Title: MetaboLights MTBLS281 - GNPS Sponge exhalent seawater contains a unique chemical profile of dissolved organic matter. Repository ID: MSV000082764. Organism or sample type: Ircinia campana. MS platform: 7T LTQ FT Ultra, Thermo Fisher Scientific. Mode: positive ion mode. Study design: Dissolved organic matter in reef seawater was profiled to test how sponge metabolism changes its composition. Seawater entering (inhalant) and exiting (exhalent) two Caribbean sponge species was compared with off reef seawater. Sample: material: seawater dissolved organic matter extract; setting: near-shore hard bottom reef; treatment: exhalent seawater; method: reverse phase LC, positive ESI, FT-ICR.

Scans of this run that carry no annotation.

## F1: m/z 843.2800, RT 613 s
433.207(6), 487.277(5), 521.330(4)
580.536(5), 614.236(5), 699.216(7)
707.148(7), 729.329(6), 737.203(8)
745.453(9), 752.008(4), 763.004(12)
770.554(4), 794.402(4), 797.262(9)
798.754(5), 799.525(20), 806.561(6)
807.205(29), 808.374(4), 810.877(7)
812.262(9), 813.002(7), 815.284(4)
824.533(25), 825.248(100), 826.089(11)
826.738(6)

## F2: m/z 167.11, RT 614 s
106.949(21), 108.925(7), 111.058(1)
120.981(6), 124.919(12), 125.846(4)
130.999(33), 138.968(2), 148.994(100)

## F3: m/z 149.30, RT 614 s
72.922(9), 73.875(3), 81.079(6)
82.915(4), 87.083(2), 92.924(15)
103.000(1), 105.078(7), 107.033(33)
107.999(21), 119.115(12), 121.003(88)
121.983(7), 129.083(2), 131.000(100)
132.083(2), 139.964(3)

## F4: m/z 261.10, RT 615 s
156.039(99), 157.057(18), 160.131(4)
172.984(3), 187.082(2), 189.211(4)
200.162(6), 201.092(7), 202.233(6)
203.203(3), 204.115(7), 214.028(6)
215.115(16), 216.055(6), 217.034(13)
218.017(32), 218.982(87), 224.839(7)
229.083(10), 229.991(4), 231.202(9)
232.239(7), 233.036(13), 242.156(19)
243.075(100), 244.123(18), 245.144(5)
246.219(4)

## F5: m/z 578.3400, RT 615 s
190.853(2), 315.257(2), 411.177(3)
450.265(2), 454.190(2), 491.065(3)
498.375(2), 514.318(2), 515.232(5)
516.293(8), 517.175(6), 518.216(3)
524.114(2), 525.046(4), 529.251(3)
532.188(4), 533.175(9), 534.150(10)
535.091(6), 536.738(3), 542.135(12)
543.146(18), 545.823(3), 559.593(11)
560.202(65), 561.144(100), 569.148(4)
569.789(2)

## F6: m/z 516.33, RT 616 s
398.317(4), 399.343(7), 403.052(3)
427.207(4), 428.237(3), 436.249(10)
445.128(3), 452.168(4), 452.976(5)
454.271(18), 455.236(4), 456.194(9)
462.229(5), 463.032(5), 470.260(12)
471.040(5), 472.124(20), 473.085(7)
480.182(13), 481.132(16), 484.300(17)
488.181(3), 493.497(4), 498.170(100)
499.070(61), 500.523(4), 501.997(5)
506.584(3)

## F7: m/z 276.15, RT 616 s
116.947(6), 118.929(7), 156.007(7)
160.907(3), 176.200(2), 190.042(6)
202.054(2), 213.124(1), 214.049(1)
215.090(1), 215.966(5), 217.095(1)
217.917(1), 220.218(1), 230.149(6)
231.197(2), 232.067(7), 232.959(1)
234.107(100), 244.036(5), 246.224(1)
246.972(1), 248.102(3), 258.071(48)
259.030(3)

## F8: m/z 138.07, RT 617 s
69.955(1), 70.953(3), 95.001(5)
95.903(100), 96.932(24), 98.049(2)
106.085(3), 108.984(4), 109.940(40)
119.912(55), 120.918(9), 123.110(2)
127.942(2)

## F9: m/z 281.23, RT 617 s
108.957(5), 110.001(2), 130.074(100)
131.035(68), 149.164(2), 151.039(38)
151.981(27), 164.113(2), 178.133(2)
181.111(2), 203.160(2), 206.993(4)
209.149(2), 218.993(3), 220.904(5)
222.209(2), 223.139(3), 225.081(2)
235.036(15), 236.048(3), 237.151(7)
238.150(4), 239.142(2), 245.079(6)
249.052(5), 253.047(6), 263.057(72)
264.029(9)

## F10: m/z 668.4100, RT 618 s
453.151(5), 509.263(3), 522.233(5)
534.055(4), 558.069(3), 564.274(4)
580.116(4), 596.097(5), 597.183(6)
605.606(4), 606.423(4), 607.293(6)
608.240(5), 614.223(4), 614.995(32)
622.229(4), 623.080(5), 624.172(26)
625.064(9), 632.089(15), 632.805(10)
633.316(7), 636.276(7), 650.116(100)
651.214(50), 658.496(6), 659.025(9)
659.891(4)

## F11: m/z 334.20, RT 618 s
162.119(2), 202.119(2), 207.109(2)
232.204(2), 234.149(2), 242.133(2)
246.087(2), 248.244(3), 260.275(2)
261.178(2), 270.177(3), 271.156(4)
272.273(12), 274.179(11), 276.040(2)
288.091(15), 289.115(5), 290.092(11)
290.983(3), 291.909(4), 298.202(7)
299.051(4), 302.022(6), 306.113(4)
307.024(2), 316.168(100), 317.175(8)
324.843(2)

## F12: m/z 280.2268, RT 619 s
109.028(4), 130.063(100), 132.968(2)
151.005(33), 166.096(1), 220.043(2)
222.092(1), 234.060(3), 236.238(1)
238.186(1), 244.141(1), 252.099(2)
262.054(14), 263.070(2)

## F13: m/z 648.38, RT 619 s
349.205(3), 422.474(4), 536.003(2)
548.332(3), 550.124(3), 558.335(2)
566.406(3), 570.263(5), 573.616(2)
576.116(3), 584.341(4), 585.324(3)
586.203(8), 587.264(4), 588.458(4)
595.251(3), 602.422(4), 604.234(15)
605.248(9), 611.647(5), 612.162(10)
613.000(8), 616.263(4), 630.173(73)
631.220(100), 632.257(2), 639.108(10)
639.843(2)

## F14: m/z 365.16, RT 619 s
248.128(2), 249.162(2), 267.203(2)
274.182(2), 277.083(3), 287.029(3)
291.123(2), 293.050(3), 300.224(2)
300.914(4), 303.120(4), 304.190(2)
305.229(5), 318.158(3), 319.084(13)
320.223(14), 321.093(11), 322.146(5)
328.130(3), 328.997(9), 329.864(2)
335.269(2), 337.105(7), 342.168(2)
346.242(15), 347.124(100), 348.111(15)
356.266(5)

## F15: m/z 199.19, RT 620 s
69.059(3), 72.095(4), 81.891(4)
83.051(6), 83.952(6), 97.106(8)
97.888(11), 100.104(3), 106.913(4)
108.035(6), 110.986(6), 112.033(6)
122.109(4), 123.073(5), 125.104(3)
137.091(4), 139.099(10), 139.955(7)
143.131(5), 153.020(20), 157.018(21)
157.863(36), 163.049(6), 167.056(5)
171.078(19), 178.820(5), 180.967(100)
182.178(12)

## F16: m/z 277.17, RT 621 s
116.941(9), 118.064(2), 118.930(5)
160.796(4), 161.798(2), 188.113(2)
189.194(2), 190.108(2), 191.080(2)
193.073(2), 203.165(2), 205.171(2)
215.187(2), 217.097(4), 218.102(4)
221.226(3), 231.103(6), 231.996(3)
233.106(6), 234.082(33), 235.122(100)
241.067(3), 245.074(4), 247.150(3)
249.079(8), 258.125(2), 259.040(60)
260.067(7)

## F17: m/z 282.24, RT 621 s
95.025(3), 97.970(6), 109.076(2)
118.998(2), 120.982(4), 123.067(3)
125.987(2), 133.089(2), 134.070(2)
138.149(2), 152.073(15), 173.077(3)
177.049(3), 191.122(3), 194.098(4)
208.026(3), 218.005(3), 220.037(3)
221.986(4), 236.131(15), 237.089(3)
238.208(5), 240.134(4), 246.219(4)
250.063(3), 254.178(3), 264.199(100)
265.146(12)

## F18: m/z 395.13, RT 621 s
249.224(4), 265.211(3), 271.174(2)
301.125(2), 308.070(2), 313.101(3)
321.087(3), 323.286(3), 331.256(3)
332.128(4), 333.179(11), 334.326(3)
335.166(7), 337.100(2), 341.195(3)
348.110(4), 349.198(10), 350.089(6)
351.126(17), 351.960(2), 359.192(6)
362.991(11), 367.155(5), 374.690(2)
376.174(20), 377.052(100), 378.096(12)
385.995(5)

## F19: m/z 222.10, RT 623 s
87.908(7), 97.906(2), 101.924(3)
116.033(6), 130.005(10), 143.977(2)
146.900(2), 147.983(37), 162.058(2)
164.037(1), 176.059(2), 178.196(2)
180.041(4), 194.160(1), 203.019(3)
204.019(100), 204.965(2)

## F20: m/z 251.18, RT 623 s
98.930(3), 116.902(42), 123.077(3)
134.983(9), 139.048(3), 161.063(2)
163.149(3), 167.138(3), 174.917(32)
177.079(3), 179.081(3), 187.041(2)
189.113(4), 190.943(4), 191.886(2)
193.153(8), 195.161(4), 205.027(13)
205.975(3), 207.055(7), 208.114(4)
208.999(7), 215.169(6), 219.093(2)
221.103(2), 222.926(6), 233.056(100)
234.018(13)

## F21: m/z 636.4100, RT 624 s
221.009(4), 308.989(10), 353.193(5)
397.189(3), 459.179(3), 503.265(4)
547.188(10), 556.266(3), 557.254(3)
560.520(3), 564.954(3), 572.527(3)
573.821(7), 575.302(4), 582.964(3)
590.209(3), 591.198(100), 592.207(14)
593.143(5), 600.216(19), 601.210(10)
604.065(6), 609.212(4), 614.641(4)
618.058(60), 618.628(15), 619.146(25)
626.776(8)

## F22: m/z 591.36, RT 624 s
177.006(7), 221.071(4), 265.284(4)
283.138(3), 309.009(12), 353.342(4)
371.090(6), 459.245(4), 493.219(3)
501.281(4), 503.210(12), 509.210(7)
529.081(10), 530.068(4), 537.160(7)
542.311(4), 545.200(4), 546.084(9)
547.179(42), 548.141(7), 554.916(10)
555.476(6), 556.167(5), 558.737(4)
572.364(4), 573.133(100), 574.202(36)
582.091(4)

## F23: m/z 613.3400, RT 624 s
335.097(1), 385.039(1), 522.868(1)
525.019(1), 531.131(1), 533.103(1)
541.375(1), 549.317(1), 551.250(2)
552.276(1), 559.134(1), 567.205(1)
568.175(2), 569.242(5), 570.186(1)
577.223(4), 577.892(2), 581.249(2)
582.008(1), 583.217(1), 586.157(1)
595.212(26), 596.004(9), 597.342(1)
599.300(1), 603.964(1), 604.915(1)
613.340(100)

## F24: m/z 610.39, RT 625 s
505.158(4), 525.681(3), 531.233(2)
533.223(2), 546.327(3), 547.235(2)
548.190(5), 549.084(4), 552.097(2)
555.980(2), 556.767(2), 564.236(5)
565.180(5), 566.191(11), 567.297(6)
574.306(13), 575.256(6), 578.332(2)
579.188(3), 580.548(2), 582.159(2)
584.285(2), 587.697(2), 591.538(2)
592.190(83), 593.188(100), 601.112(2)
601.700(3)

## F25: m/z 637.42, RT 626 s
241.278(4), 353.025(5), 421.146(3)
486.100(3), 530.267(3), 548.240(7)
555.170(3), 557.312(7), 573.122(6)
575.178(9), 578.159(4), 588.217(4)
591.236(39), 592.178(65), 593.391(14)
594.206(13), 596.260(5), 601.171(22)
601.984(9), 602.739(4), 605.137(11)
609.232(5), 610.569(4), 619.133(100)
620.096(72), 621.071(5), 627.555(4)
628.625(11)

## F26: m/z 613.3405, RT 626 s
195.855(1), 414.262(1), 481.062(2)
487.121(2), 516.255(1), 525.132(1)
525.953(1), 531.970(1), 534.197(3)
539.208(2), 550.293(1), 552.237(5)
553.239(3), 559.918(2), 568.300(2)
569.411(1), 570.280(8), 571.256(5)
578.238(5), 579.075(7), 582.378(2)
587.187(1), 595.569(1), 596.221(49)
597.051(18), 604.684(3), 605.308(5)
613.333(100)

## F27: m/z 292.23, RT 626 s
124.129(2), 152.115(2), 166.075(100)
172.164(4), 178.032(1), 188.185(5)
192.039(1), 204.206(2), 206.192(2)
219.140(2), 220.065(2), 221.197(2)
232.170(4), 233.169(2), 234.220(2)
246.197(6), 247.045(2), 248.095(9)
248.950(1), 250.105(4), 255.951(4)
257.062(1), 260.030(2), 264.165(4)
265.100(2), 274.132(46), 275.033(8)
283.096(2)

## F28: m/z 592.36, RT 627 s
177.018(4), 308.942(6), 311.135(5)
353.045(8), 493.198(4), 504.377(4)
510.150(7), 518.106(6), 528.324(6)
530.144(15), 531.160(9), 532.295(3)
539.261(3), 546.358(5), 547.206(20)
548.186(22), 549.332(11), 556.204(25)
557.038(15), 560.006(5), 560.995(7)
564.105(3), 573.123(7), 573.690(12)
574.226(100), 575.125(62), 577.066(4)
582.822(10)

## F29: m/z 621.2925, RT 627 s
245.075(7), 259.135(7), 301.189(5)
303.111(3), 304.040(8), 305.082(7)
318.115(5), 426.225(37), 427.207(4)
500.326(7), 501.209(3), 531.093(4)
541.198(4), 548.228(7), 549.281(5)
557.179(4), 559.429(9), 560.284(5)
575.326(6), 577.160(10), 578.376(7)
584.701(4), 585.228(7), 586.024(7)
589.258(6), 603.192(100), 604.185(29)
612.097(7)

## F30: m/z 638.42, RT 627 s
436.191(2), 509.226(3), 538.175(5)
540.072(4), 542.303(3), 548.462(4)
555.939(2), 557.095(3), 567.296(3)
576.099(4), 577.171(6), 578.185(7)
584.343(4), 585.042(3), 591.903(7)
593.163(10), 594.372(15), 595.238(16)
602.053(11), 603.139(10), 606.127(5)
607.258(4), 620.178(100), 621.152(57)
622.304(3), 628.635(5), 629.244(12)
629.770(3)

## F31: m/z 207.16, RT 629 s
72.882(19), 109.062(1), 114.035(1)
116.925(6), 118.912(1), 121.122(1)
123.111(2), 125.097(1), 130.967(82)
135.022(2), 137.017(4), 138.973(1)
146.883(6), 148.148(2), 149.051(6)
151.002(6), 161.063(11), 162.113(3)
163.039(5), 164.023(8), 164.994(14)
171.046(3), 174.788(6), 177.140(2)
178.920(19), 189.035(100), 189.996(7)
192.116(1)

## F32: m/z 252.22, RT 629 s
111.060(3), 112.135(3), 116.900(4)
117.892(3), 134.998(2), 151.942(2)
175.064(3), 175.950(5), 178.123(4)
188.186(3), 190.208(4), 191.248(4)
192.187(7), 193.187(2), 194.135(4)
204.982(5), 206.071(14), 207.014(100)
208.112(8), 209.119(2), 210.128(7)
216.022(6), 217.189(5), 219.207(2)
220.216(5), 224.173(9), 234.036(84)
234.977(20)

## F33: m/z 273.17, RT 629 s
114.152(2), 155.867(2), 160.969(3)
174.979(4), 192.077(3), 195.991(7)
199.005(4), 201.017(3), 202.040(6)
203.051(3), 209.050(2), 213.118(5)
214.121(3), 217.035(3), 227.155(21)
228.070(4), 228.993(15), 230.103(5)
231.257(4), 237.178(8), 241.116(5)
243.184(2), 245.064(29), 246.181(4)
254.112(3), 255.092(100), 256.012(13)
258.275(2)

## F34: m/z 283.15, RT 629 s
120.915(3), 132.972(3), 133.933(2)
137.136(3), 149.029(2), 152.908(5)
170.124(2), 183.031(4), 195.240(3)
201.160(3), 213.130(3), 218.953(4)
223.066(11), 225.119(5), 236.170(4)
237.002(12), 238.032(6), 239.058(6)
240.167(3), 241.025(7), 246.916(10)
251.149(3), 255.080(4), 264.192(11)
265.052(100), 266.064(13), 268.007(2)
274.268(3)

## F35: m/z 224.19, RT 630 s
85.957(3), 88.021(8), 97.862(4)
109.005(3), 114.042(3), 128.070(24)
130.023(22), 131.962(8), 147.989(11)
148.967(3), 150.069(18), 152.087(3)
154.004(9), 156.008(3), 163.010(2)
164.104(11), 165.032(17), 165.977(5)
168.054(6), 176.150(3), 178.053(12)
180.072(9), 182.094(26), 182.963(11)
192.089(10), 196.090(15), 205.998(100)
207.091(42)

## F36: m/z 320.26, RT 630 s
109.935(4), 111.925(9), 120.995(9)
124.043(4), 125.893(3), 147.190(3)
149.128(9), 159.135(3), 161.147(3)
163.112(4), 178.011(5), 192.134(14)
215.088(4), 243.123(5), 245.029(3)
248.140(7), 258.161(3), 260.177(7)
262.150(3), 274.140(24), 274.987(5)
276.203(27), 278.098(4), 284.020(5)
288.223(5), 290.212(5), 302.085(100)
303.126(12)

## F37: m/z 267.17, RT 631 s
127.024(62), 138.105(1), 141.038(2)
149.028(1), 152.096(2), 166.100(2)
167.132(2), 168.171(3), 179.013(1)
184.048(2), 189.188(1), 194.183(1)
203.165(1), 205.205(1), 205.996(5)
207.136(4), 209.039(2), 211.066(1)
221.063(21), 222.042(2), 223.119(6)
225.075(4), 231.099(6), 235.098(2)
238.128(4), 239.102(5), 249.129(100)
250.039(4)

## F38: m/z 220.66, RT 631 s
134.163(5), 137.996(10), 139.013(4)
146.835(3), 150.093(7), 152.196(3)
156.074(5), 159.005(3), 159.976(19)
161.156(11), 162.173(5), 165.024(6)
174.065(12), 175.074(12), 175.954(15)
177.100(12), 178.018(30), 179.015(21)
188.004(9), 189.093(3), 190.101(6)
192.116(22), 193.022(14), 202.015(98)
203.070(100), 204.010(12), 205.139(4)
206.262(5)

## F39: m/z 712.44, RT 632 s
498.527(5), 568.075(6), 570.876(4)
573.206(4), 607.134(3), 631.146(4)
632.245(7), 641.069(6), 649.059(6)
652.343(7), 658.317(4), 659.149(36)
666.103(11), 667.355(4), 668.263(26)
669.292(10), 675.997(19), 677.090(16)
680.245(12), 681.354(3), 685.282(4)
689.674(5), 690.333(6), 693.545(10)
694.229(100), 695.147(26), 702.952(15)
703.782(6)

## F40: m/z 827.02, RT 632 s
343.059(4), 387.353(4), 526.168(4)
624.187(4), 639.028(4), 643.422(14)
648.096(4), 682.669(3), 703.765(5)
705.277(4), 728.350(3), 738.127(3)
745.915(7), 758.611(3), 765.210(13)
766.416(3), 781.254(7), 782.207(37)
783.245(23), 786.068(9), 790.185(22)
791.262(16), 792.909(7), 794.127(7)
808.197(81), 809.083(100), 811.098(3)
817.914(9)

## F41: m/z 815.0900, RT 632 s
321.945(5), 375.083(7), 538.502(5)
609.403(5), 635.977(5), 671.832(12)
686.228(8), 694.285(5), 709.217(8)
710.278(7), 742.338(7), 749.897(4)
753.166(5), 756.302(4), 761.053(5)
770.204(10), 771.169(33), 773.844(8)
779.291(23), 780.201(8), 782.276(4)
784.481(6), 787.979(7), 796.122(100)
797.053(72), 798.294(17), 799.638(16)
805.728(5)

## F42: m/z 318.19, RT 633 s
216.145(2), 218.082(4), 232.244(2)
237.014(3), 238.212(3), 246.186(3)
247.249(11), 248.247(24), 250.094(3)
254.993(28), 258.159(3), 260.201(3)
262.030(5), 262.957(2), 264.097(3)
271.239(2), 272.058(13), 273.211(13)
274.204(13), 275.244(3), 276.058(4)
282.153(9), 282.966(9), 286.277(8)
290.204(10), 300.159(100), 301.089(17)
308.970(4)

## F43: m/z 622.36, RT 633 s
235.049(3), 279.083(2), 322.909(3)
341.187(4), 417.310(3), 455.118(3)
471.121(3), 499.204(5), 517.440(5)
532.141(2), 542.347(4), 543.145(3)
560.137(5), 561.102(8), 576.138(5)
577.248(7), 578.313(14), 579.110(3)
586.125(8), 587.177(12), 590.384(5)
591.276(5), 595.382(3), 604.148(64)
605.135(100), 611.986(3), 612.614(3)
613.276(4)

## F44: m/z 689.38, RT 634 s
543.200(4), 556.109(4), 557.289(3)
591.015(3), 597.372(4), 602.780(2)
609.304(4), 625.227(3), 626.085(2)
627.317(15), 627.855(3), 631.056(2)
642.653(4), 643.328(8), 644.196(12)
645.285(24), 646.342(7), 653.163(31)
653.828(4), 657.173(6), 659.227(3)
661.683(4), 667.240(4), 670.432(15)
671.153(100), 672.093(28), 673.271(6)
680.230(7)

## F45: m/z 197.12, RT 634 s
97.053(1), 107.143(3), 108.994(1)
119.142(2), 123.043(1), 123.969(1)
132.991(4), 135.008(43), 137.104(3)
139.024(1), 151.088(3), 152.027(3)
152.917(1), 154.066(1), 155.137(8)
160.965(12), 165.195(1), 169.148(4)
178.136(2), 178.997(100), 180.035(4)

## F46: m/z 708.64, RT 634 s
389.045(4), 390.176(3), 397.382(3)
421.289(3), 481.334(3), 508.298(3)
537.666(4), 546.108(5), 584.351(3)
610.321(4), 628.020(5), 629.182(8)
637.102(6), 646.227(13), 647.673(5)
655.050(3), 661.876(4), 664.147(18)
665.381(3), 672.205(20), 673.115(17)
677.196(3), 680.232(7), 689.580(3)
690.155(100), 691.136(71), 692.030(4)
699.338(20)

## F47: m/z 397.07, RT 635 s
140.948(5), 170.992(4), 235.047(3)
266.140(3), 267.057(4), 268.953(43)
297.112(3), 299.041(9), 307.284(3)
308.227(3), 315.296(3), 333.166(3)
334.306(3), 335.250(5), 336.219(4)
337.327(7), 339.216(3), 351.154(21)
352.257(8), 353.126(12), 361.099(13)
362.163(6), 364.971(7), 367.252(3)
368.990(4), 378.272(41), 379.059(100)
380.082(9)

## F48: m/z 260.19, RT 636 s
114.083(3), 126.995(2), 138.064(2)
156.094(100), 171.116(2), 186.100(2)
188.082(3), 189.161(3), 200.147(4)
203.087(3), 214.126(7), 215.063(4)
216.196(7), 217.003(5), 218.107(49)
219.135(4), 224.020(2), 225.131(4)
228.075(3), 229.126(3), 232.007(13)
233.123(2), 240.039(2), 241.119(2)
241.999(60), 242.970(22), 245.220(5)
250.880(3)

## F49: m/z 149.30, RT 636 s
68.029(2), 73.050(2), 73.954(2)
79.005(5), 85.033(2), 92.967(20)
105.014(11), 106.015(2), 106.956(66)
107.924(15), 108.999(4), 117.076(4)
121.008(100), 122.157(5), 130.965(47)
132.007(7), 133.030(1)

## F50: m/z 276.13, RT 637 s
116.092(1), 116.925(3), 119.020(3)
148.170(1), 156.090(4), 161.045(1)
172.057(11), 174.059(1), 176.000(2)
190.049(5), 192.019(1), 202.237(2)
204.042(1), 205.862(1), 215.217(1)
216.131(2), 218.029(5), 229.131(1)
230.090(6), 231.004(4), 232.082(7)
234.066(100), 240.175(4), 244.127(3)
245.099(1), 248.129(5), 258.046(37)
259.072(5)

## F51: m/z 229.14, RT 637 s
100.880(2), 114.109(2), 124.138(2)
129.017(3), 137.064(3), 146.068(2)
146.878(9), 147.889(2), 149.959(2)
151.121(5), 155.054(5), 169.041(14)
169.930(5), 173.027(2), 183.136(14)
185.045(8), 186.986(9), 188.116(5)
193.221(5), 197.160(7), 197.865(2)
200.956(19), 202.168(3), 208.823(2)
209.979(2), 210.998(100), 211.881(10)
213.859(4)
